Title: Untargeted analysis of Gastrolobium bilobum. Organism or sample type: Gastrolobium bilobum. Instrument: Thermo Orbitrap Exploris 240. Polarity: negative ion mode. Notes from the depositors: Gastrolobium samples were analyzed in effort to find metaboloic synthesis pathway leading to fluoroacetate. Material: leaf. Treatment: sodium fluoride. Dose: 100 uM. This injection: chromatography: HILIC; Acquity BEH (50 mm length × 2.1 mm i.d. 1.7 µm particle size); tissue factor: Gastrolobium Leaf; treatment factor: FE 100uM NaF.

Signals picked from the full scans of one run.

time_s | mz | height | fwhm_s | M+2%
1 | 188.861 | 5.6e4 | 7 | -
1 | 90.998 | 1.4e5 | 1 | -
2 | 93.008 | 4.5e5 | 3 | -
3 | 203.074 | 1.1e5 | 1 | -
3 | 203.075 | 1.0e5 | 1 | -
4 | 134.895 | 1.4e5 | 6 | -
5 | 93.008 | 3.9e5 | 1 | -
5 | 93.008 | 3.7e5 | 1 | -
7 | 93.008 | 4.4e5 | 1 | -
8 | 136.892 | 5.8e4 | 8 | -
8 | 197.808 | 1.2e5 | 1 | -
8 | 195.811 | 8.1e4 | 1 | -
8 | 199.805 | 6.2e4 | 1 | -
8 | 356.171 | 5.7e4 | 0 | -
9 | 172.868 | 7.1e4 | 2 | -
9 | 207.837 | 1.5e5 | 1 | -
9 | 386.841 | 1.4e5 | 1 | -
9 | 205.840 | 1.3e5 | 1 | -
9 | 248.887 | 7.3e4 | 1 | -
9 | 136.910 | 6.6e4 | 1 | -
9 | 98.949 | 3.0e5 | 1 | -
9 | 174.926 | 1.1e5 | 1 | -
9 | 129.936 | 4.2e5 | 1 | -
9 | 189.932 | 1.5e5 | 3 | -
9 | 248.960 | 1.4e5 | 2 | -
9 | 180.973 | 1.4e5 | 1 | -
9 | 264.934 | 1.0e5 | 1 | -
9 | 147.947 | 7.2e4 | 1 | -
9 | 593.122 | 6.6e4 | 1 | -
9 | 275.880 | 5.8e4 | 1 | -
9 | 335.891 | 3.1e5 | 1 | 11
9 | 586.374 | 2.6e5 | 1 | -
9 | 543.442 | 1.8e5 | 1 | -
9 | 148.953 | 1.8e5 | 1 | -
9 | 218.963 | 1.3e5 | 1 | -
9 | 172.958 | 1.3e5 | 1 | -
9 | 619.372 | 9.1e4 | 1 | -
9 | 313.079 | 8.4e4 | 1 | -
9 | 385.873 | 6.8e4 | 1 | -
9 | 223.909 | 1.7e5 | 1 | -
9 | 553.289 | 1.4e5 | 1 | -
9 | 177.903 | 1.2e5 | 2 | -
9 | 461.116 | 1.0e5 | 1 | -
9 | 601.361 | 1.0e5 | 1 | -
9 | 367.906 | 9.2e4 | 1 | -
9 | 331.933 | 7.2e4 | 1 | -
9 | 187.098 | 6.3e4 | 2 | -
9 | 681.296 | 6.1e4 | 1 | -
9 | 487.379 | 6.3e5 | 1 | -
9 | 129.976 | 5.7e5 | 1 | -
9 | 250.145 | 4.3e5 | 1 | -
9 | 220.147 | 3.2e5 | 1 | -
9 | 339.233 | 2.4e5 | 1 | -
9 | 489.396 | 2.3e5 | 1 | -
9 | 171.947 | 1.9e5 | 2 | -
9 | 545.299 | 1.6e5 | 1 | -
9 | 102.932 | 9.1e4 | 2 | -
9 | 599.382 | 8.6e4 | 1 | -
9 | 602.368 | 8.4e4 | 1 | -
9 | 236.953 | 7.0e4 | 3 | -
10 | 273.891 | 1.8e5 | 1 | -
10 | 195.906 | 1.1e5 | 2 | -
10 | 316.017 | 8.4e4 | 1 | -
10 | 547.315 | 8.0e4 | 1 | -
10 | 630.387 | 7.6e4 | 1 | -
10 | 118.924 | 6.6e4 | 1 | -
10 | 241.049 | 6.3e4 | 1 | -
10 | 523.278 | 5.7e4 | 1 | -
10 | 346.145 | 5.6e4 | 1 | -
10 | 194.906 | 5.9e5 | 2 | -
10 | 603.377 | 5.2e5 | 1 | 9
10 | 299.919 | 4.6e5 | 2 | -
10 | 117.019 | 2.7e5 | 3 | -
10 | 191.056 | 2.3e5 | 2 | -
10 | 495.369 | 1.8e5 | 1 | -
10 | 148.054 | 1.4e5 | 1 | -
10 | 277.908 | 1.1e5 | 1 | -
10 | 148.050 | 8.1e4 | 1 | -
10 | 219.950 | 7.4e4 | 1 | -
10 | 315.893 | 7.4e4 | 2 | -
10 | 87.009 | 7.0e4 | 2 | -
10 | 521.355 | 7.0e4 | 1 | -
10 | 395.190 | 6.7e4 | 2 | -
10 | 511.328 | 6.6e4 | 1 | -
10 | 185.947 | 6.1e4 | 3 | -
10 | 525.294 | 5.9e4 | 1 | -
10 | 540.272 | 5.9e4 | 1 | -
10 | 417.272 | 5.8e4 | 1 | -
10 | 363.200 | 5.8e4 | 1 | -
10 | 157.931 | 5.8e4 | 2 | -
10 | 489.278 | 6.0e5 | 1 | 25
10 | 583.386 | 5.0e5 | 1 | 7
10 | 382.333 | 4.2e5 | 1 | -
10 | 412.192 | 3.2e5 | 1 | -
10 | 384.165 | 1.5e5 | 1 | -
10 | 264.161 | 1.4e5 | 1 | -
10 | 216.088 | 1.3e5 | 1 | -
10 | 338.161 | 1.3e5 | 1 | -
10 | 98.939 | 1.3e5 | 3 | -
10 | 564.344 | 1.1e5 | 1 | -
10 | 432.333 | 9.6e4 | 1 | -
10 | 99.926 | 9.5e4 | 2 | -
10 | 117.929 | 9.4e4 | 2 | -
10 | 556.459 | 9.3e4 | 1 | -
10 | 346.177 | 9.2e4 | 1 | -
10 | 63.044 | 8.2e4 | 1 | -
10 | 369.207 | 7.7e4 | 1 | -
10 | 263.165 | 6.5e4 | 1 | -
10 | 98.956 | 6.5e4 | 2 | -
10 | 191.020 | 6.1e4 | 3 | -
10 | 285.117 | 5.7e4 | 1 | -
10 | 235.926 | 6.7e5 | 2 | -
10 | 311.169 | 4.8e5 | 1 | -
10 | 325.184 | 3.8e5 | 1 | -
10 | 383.190 | 2.7e5 | 1 | -
10 | 128.960 | 2.7e5 | 3 | -
10 | 415.249 | 2.6e5 | 1 | -
10 | 580.339 | 2.0e5 | 1 | -
10 | 195.139 | 1.9e5 | 1 | -
10 | 277.184 | 1.8e5 | 1 | -
10 | 283.264 | 1.8e5 | 1 | -
10 | 395.244 | 1.8e5 | 1 | -
10 | 528.087 | 1.6e5 | 1 | -
10 | 530.086 | 1.6e5 | 1 | -
10 | 379.195 | 1.5e5 | 1 | -
10 | 477.254 | 1.5e5 | 1 | -
10 | 372.304 | 1.4e5 | 1 | -
10 | 291.200 | 1.3e5 | 1 | -
10 | 63.993 | 1.3e5 | 2 | -
10 | 393.196 | 1.3e5 | 1 | -
10 | 399.323 | 1.2e5 | 1 | -
10 | 339.200 | 1.2e5 | 1 | -
10 | 329.118 | 1.1e5 | 1 | -
10 | 80.917 | 9.7e4 | 1 | -
10 | 113.989 | 9.1e4 | 4 | -
10 | 305.216 | 9.1e4 | 1 | -
10 | 353.202 | 8.6e4 | 1 | -
10 | 401.157 | 7.3e4 | 1 | -
10 | 328.076 | 6.6e4 | 1 | -
10 | 158.976 | 6.1e4 | 1 | -
10 | 278.140 | 5.7e4 | 1 | -
10 | 536.987 | 6.0e5 | 1 | 73
10 | 223.134 | 5.5e5 | 1 | -
10 | 80.975 | 3.2e5 | 1 | -
10 | 297.153 | 3.1e5 | 1 | -
10 | 534.989 | 2.8e5 | 1 | -
10 | 410.291 | 2.2e5 | 1 | -
10 | 403.307 | 1.7e5 | 1 | -
10 | 60.780 | 1.3e5 | 1 | -
10 | 503.066 | 1.3e5 | 1 | -
10 | 171.066 | 1.2e5 | 2 | -
10 | 596.334 | 1.2e5 | 1 | -
10 | 265.148 | 1.1e5 | 2 | -
10 | 440.223 | 1.1e5 | 1 | -
10 | 294.135 | 1.1e5 | 1 | -
10 | 540.983 | 1.0e5 | 1 | -
10 | 277.145 | 1.0e5 | 1 | -
10 | 437.256 | 1.0e5 | 1 | -
10 | 165.019 | 9.9e4 | 2 | -
10 | 301.123 | 8.9e4 | 1 | -
10 | 537.295 | 8.4e4 | 1 | -
10 | 317.212 | 7.8e4 | 1 | -
10 | 78.919 | 7.8e4 | 1 | -
10 | 146.922 | 7.7e4 | 3 | -
10 | 355.159 | 1.9e5 | 1 | -
10 | 562.008 | 1.7e5 | 1 | -
10 | 393.277 | 1.7e5 | 1 | -
10 | 297.244 | 1.4e5 | 1 | -
10 | 400.262 | 1.3e5 | 1 | -
10 | 386.283 | 1.2e5 | 1 | -
10 | 82.972 | 1.2e5 | 2 | -
10 | 194.082 | 1.1e5 | 1 | -
10 | 396.312 | 7.7e4 | 1 | -
10 | 419.203 | 7.5e4 | 1 | -
10 | 291.135 | 7.1e4 | 1 | -
10 | 211.134 | 7.0e4 | 1 | -
10 | 341.233 | 6.7e4 | 1 | -
10 | 409.223 | 6.2e4 | 1 | -
10 | 371.259 | 6.1e4 | 1 | -
10 | 199.007 | 5.7e4 | 2 | -
10 | 434.304 | 5.6e4 | 1 | -
10 | 364.285 | 5.6e4 | 1 | -
10 | 339.254 | 5.6e4 | 1 | -
11 | 443.313 | 4.9e5 | 1 | -
11 | 397.307 | 4.4e5 | 1 | -
11 | 433.284 | 3.5e5 | 1 | 39
11 | 395.292 | 3.3e5 | 1 | -
11 | 398.328 | 3.0e5 | 1 | -
11 | 564.006 | 2.6e5 | 1 | 60
11 | 280.156 | 1.9e5 | 1 | -
11 | 413.302 | 1.9e5 | 1 | -
11 | 355.176 | 1.8e5 | 1 | -
11 | 271.082 | 1.8e5 | 1 | -
11 | 285.909 | 1.7e5 | 3 | -
11 | 683.262 | 1.6e5 | 1 | 94
11 | 325.166 | 1.5e5 | 1 | -
11 | 298.120 | 1.2e5 | 1 | -
11 | 241.145 | 1.0e5 | 3 | -
11 | 239.903 | 1.0e5 | 3 | -
11 | 446.222 | 1.0e5 | 1 | -
11 | 327.163 | 8.1e4 | 1 | -
11 | 457.263 | 6.8e4 | 1 | -
11 | 441.298 | 6.4e4 | 1 | -
11 | 469.317 | 5.9e4 | 1 | -
11 | 460.303 | 6.3e5 | 1 | -
11 | 430.318 | 4.8e5 | 2 | -
11 | 427.281 | 3.0e5 | 1 | -
11 | 353.161 | 1.7e5 | 1 | -
11 | 152.035 | 1.5e5 | 1 | -
11 | 239.092 | 1.5e5 | 1 | -
11 | 376.263 | 1.2e5 | 1 | -
11 | 415.282 | 1.0e5 | 1 | -
11 | 335.052 | 8.9e4 | 1 | -
11 | 171.832 | 7.7e4 | 2 | -
11 | 307.192 | 7.2e4 | 1 | -
11 | 231.947 | 7.1e4 | 2 | -
11 | 62.985 | 6.9e4 | 2 | -
11 | 227.054 | 5.9e4 | 2 | -
11 | 391.871 | 5.6e4 | 3 | -
11 | 397.205 | 5.5e4 | 1 | -
11 | 418.273 | 3.2e5 | 1 | 37
11 | 385.296 | 2.4e5 | 1 | -
11 | 403.281 | 2.4e5 | 1 | -
11 | 420.289 | 1.8e5 | 2 | -
11 | 384.215 | 1.7e5 | 1 | -
11 | 458.287 | 1.6e5 | 1 | -
11 | 233.936 | 1.6e5 | 3 | -
11 | 432.272 | 1.4e5 | 1 | -
11 | 57.976 | 1.1e5 | 3 | -
11 | 439.306 | 1.1e5 | 1 | -
11 | 455.264 | 1.1e5 | 1 | -
11 | 387.287 | 7.0e4 | 1 | -
11 | 399.184 | 6.5e4 | 1 | -
11 | 387.251 | 6.1e4 | 1 | -
11 | 412.307 | 6.4e5 | 1 | -
11 | 138.020 | 4.1e5 | 1 | -
11 | 473.283 | 3.1e5 | 1 | -
11 | 474.284 | 1.6e5 | 1 | -
11 | 281.140 | 1.5e5 | 1 | -
11 | 169.834 | 1.5e5 | 2 | -
11 | 220.098 | 1.4e5 | 1 | -
11 | 411.348 | 1.4e5 | 1 | -
11 | 385.235 | 1.2e5 | 1 | -
11 | 309.207 | 1.2e5 | 2 | -
11 | 167.837 | 1.0e5 | 2 | -
11 | 325.202 | 9.2e4 | 2 | -
11 | 395.176 | 8.2e4 | 1 | -
11 | 453.358 | 7.0e4 | 1 | -
11 | 482.282 | 6.7e4 | 1 | -
11 | 501.269 | 3.7e5 | 1 | -
11 | 271.228 | 2.0e5 | 1 | -
11 | 518.259 | 1.9e5 | 1 | -
11 | 295.155 | 1.8e5 | 1 | -
11 | 421.142 | 1.8e5 | 1 | -
11 | 311.150 | 1.4e5 | 1 | -
11 | 283.192 | 1.3e5 | 1 | -
11 | 238.072 | 1.3e5 | 1 | -
11 | 443.277 | 1.0e5 | 1 | -
11 | 425.327 | 9.7e4 | 1 | -
11 | 491.240 | 8.8e4 | 1 | -
11 | 297.171 | 8.4e4 | 1 | -
11 | 371.153 | 8.3e4 | 1 | -
11 | 341.161 | 8.1e4 | 1 | -
11 | 336.859 | 6.7e4 | 1 | -
11 | 444.297 | 6.3e4 | 1 | -
11 | 376.188 | 5.7e4 | 1 | -
11 | 430.227 | 6.6e5 | 1 | -
11 | 403.208 | 3.1e5 | 1 | 41
11 | 240.161 | 2.6e5 | 1 | -
11 | 311.223 | 2.5e5 | 1 | -
11 | 394.220 | 1.8e5 | 1 | -
11 | 321.140 | 1.2e5 | 1 | -
11 | 417.262 | 1.2e5 | 1 | -
11 | 174.982 | 1.1e5 | 1 | -
11 | 188.942 | 1.0e5 | 3 | -
11 | 377.230 | 9.2e4 | 1 | -
11 | 401.230 | 8.8e4 | 1 | -
11 | 401.266 | 8.4e4 | 1 | -
11 | 434.215 | 8.2e4 | 1 | -
11 | 341.177 | 6.7e4 | 1 | -
11 | 349.867 | 6.4e4 | 2 | -
11 | 384.276 | 6.3e4 | 1 | -
11 | 210.077 | 5.9e4 | 1 | -
11 | 421.156 | 5.1e5 | 1 | 37
11 | 121.029 | 3.1e5 | 1 | -
11 | 418.220 | 3.0e5 | 1 | -
11 | 449.324 | 2.4e5 | 1 | -
11 | 309.171 | 1.9e5 | 1 | -
11 | 432.333 | 1.7e5 | 1 | -
11 | 449.279 | 1.5e5 | 1 | -
11 | 406.309 | 1.5e5 | 1 | -
11 | 499.171 | 1.3e5 | 1 | -
11 | 436.283 | 1.2e5 | 2 | -
11 | 255.160 | 1.0e5 | 1 | -
11 | 422.304 | 9.4e4 | 1 | -
11 | 180.900 | 8.4e4 | 1 | -
11 | 248.001 | 8.4e4 | 1 | -
11 | 310.997 | 8.1e4 | 1 | -
11 | 492.293 | 8.0e4 | 1 | -
12 | 337.173 | 5.7e5 | 1 | -
12 | 476.298 | 5.0e5 | 1 | -
12 | 433.328 | 4.9e5 | 1 | -
12 | 320.183 | 4.0e5 | 1 | -
12 | 274.177 | 3.6e5 | 1 | -
12 | 416.338 | 3.4e5 | 1 | -
12 | 299.150 | 2.4e5 | 1 | -
12 | 446.312 | 2.2e5 | 1 | -
12 | 209.155 | 2.1e5 | 1 | -
12 | 310.154 | 1.8e5 | 1 | -
12 | 200.104 | 1.8e5 | 1 | -
12 | 427.245 | 1.0e5 | 1 | -
12 | 316.140 | 8.1e4 | 1 | -
12 | 312.152 | 7.5e4 | 1 | -
12 | 241.039 | 6.1e4 | 1 | -
12 | 259.119 | 5.9e4 | 1 | -
12 | 211.061 | 5.9e4 | 1 | -
12 | 408.307 | 5.5e4 | 1 | -
12 | 447.307 | 5.5e5 | 2 | -
12 | 219.098 | 5.2e5 | 1 | -
12 | 165.056 | 4.0e5 | 1 | -
12 | 463.303 | 3.5e5 | 1 | -
12 | 99.020 | 2.5e5 | 1 | -
12 | 356.172 | 1.5e5 | 1 | -
12 | 399.217 | 8.0e4 | 1 | -
12 | 199.061 | 7.9e4 | 1 | -
12 | 421.292 | 6.4e4 | 2 | -
12 | 203.104 | 6.4e4 | 1 | -
12 | 229.181 | 6.3e4 | 1 | -
12 | 245.067 | 6.0e4 | 0 | -
12 | 287.086 | 5.7e4 | 1 | -
12 | 466.172 | 1.9e5 | 1 | -
12 | 483.162 | 1.5e5 | 1 | -
12 | 407.253 | 1.2e5 | 1 | -
12 | 427.343 | 7.4e4 | 1 | -
12 | 285.135 | 6.4e4 | 1 | -
12 | 186.920 | 3.0e5 | 1 | -
12 | 439.191 | 1.3e5 | 1 | -
12 | 345.203 | 6.3e4 | 1 | -
12 | 458.240 | 5.9e4 | 1 | -
12 | 313.202 | 5.3e5 | 1 | -
12 | 331.188 | 2.6e5 | 1 | -
12 | 313.239 | 1.8e5 | 2 | -
12 | 453.259 | 1.8e5 | 1 | -
12 | 475.071 | 1.8e5 | 1 | -
12 | 303.156 | 1.3e5 | 1 | -
12 | 473.074 | 1.1e5 | 1 | -
12 | 320.146 | 1.0e5 | 1 | -
12 | 333.167 | 8.3e4 | 1 | -
12 | 395.244 | 8.2e4 | 1 | -
12 | 321.210 | 7.7e4 | 1 | -
12 | 195.066 | 7.6e4 | 1 | -
12 | 112.937 | 6.9e4 | 1 | -
12 | 477.282 | 6.3e4 | 2 | -
12 | 268.192 | 6.9e5 | 1 | -
12 | 483.103 | 6.5e5 | 1 | 103
12 | 378.250 | 4.8e5 | 1 | -
12 | 135.971 | 4.4e5 | 1 | -
12 | 500.092 | 3.1e5 | 1 | 82
12 | 183.005 | 2.8e5 | 1 | -
12 | 227.129 | 1.9e5 | 2 | -
12 | 255.066 | 9.8e4 | 1 | -
12 | 351.231 | 8.9e4 | 1 | -
12 | 304.169 | 8.7e4 | 1 | -
12 | 382.185 | 7.8e4 | 1 | -
12 | 458.272 | 6.4e4 | 1 | -
12 | 415.179 | 6.0e4 | 1 | -
12 | 216.099 | 2.7e5 | 1 | -
12 | 98.025 | 2.6e5 | 1 | -
12 | 495.257 | 1.9e5 | 1 | 44
12 | 51.032 | 1.5e5 | 1 | -
12 | 239.056 | 1.0e5 | 1 | -
12 | 208.995 | 7.1e4 | 1 | -
12 | 319.188 | 5.6e4 | 1 | -
13 | 153.019 | 3.8e5 | 1 | -
13 | 279.095 | 3.0e5 | 1 | -
13 | 207.078 | 8.9e4 | 1 | -
13 | 527.268 | 8.1e4 | 1 | -
13 | 136.892 | 7.1e4 | 1 | -
13 | 393.197 | 6.2e4 | 1 | -
13 | 314.013 | 5.6e5 | 1 | -
13 | 173.009 | 3.8e5 | 1 | -
13 | 235.997 | 2.8e5 | 1 | -
13 | 57.976 | 2.6e5 | 1 | -
13 | 225.113 | 2.6e5 | 1 | -
13 | 200.020 | 2.2e5 | 1 | -
13 | 117.019 | 2.2e5 | 1 | -
13 | 259.003 | 2.2e5 | 1 | -
13 | 279.164 | 1.6e5 | 1 | -
13 | 155.874 | 1.4e5 | 1 | -
13 | 285.207 | 1.3e5 | 2 | -
13 | 332.022 | 1.2e5 | 1 | -
13 | 237.994 | 1.0e5 | 1 | -
13 | 213.113 | 9.4e4 | 2 | -
13 | 157.872 | 7.9e4 | 1 | -
13 | 271.119 | 6.4e4 | 1 | -
13 | 72.993 | 6.2e4 | 1 | -
13 | 364.010 | 5.5e4 | 1 | -
13 | 158.925 | 2.4e5 | 1 | -
13 | 299.186 | 2.4e5 | 1 | -
13 | 225.017 | 2.2e5 | 1 | -
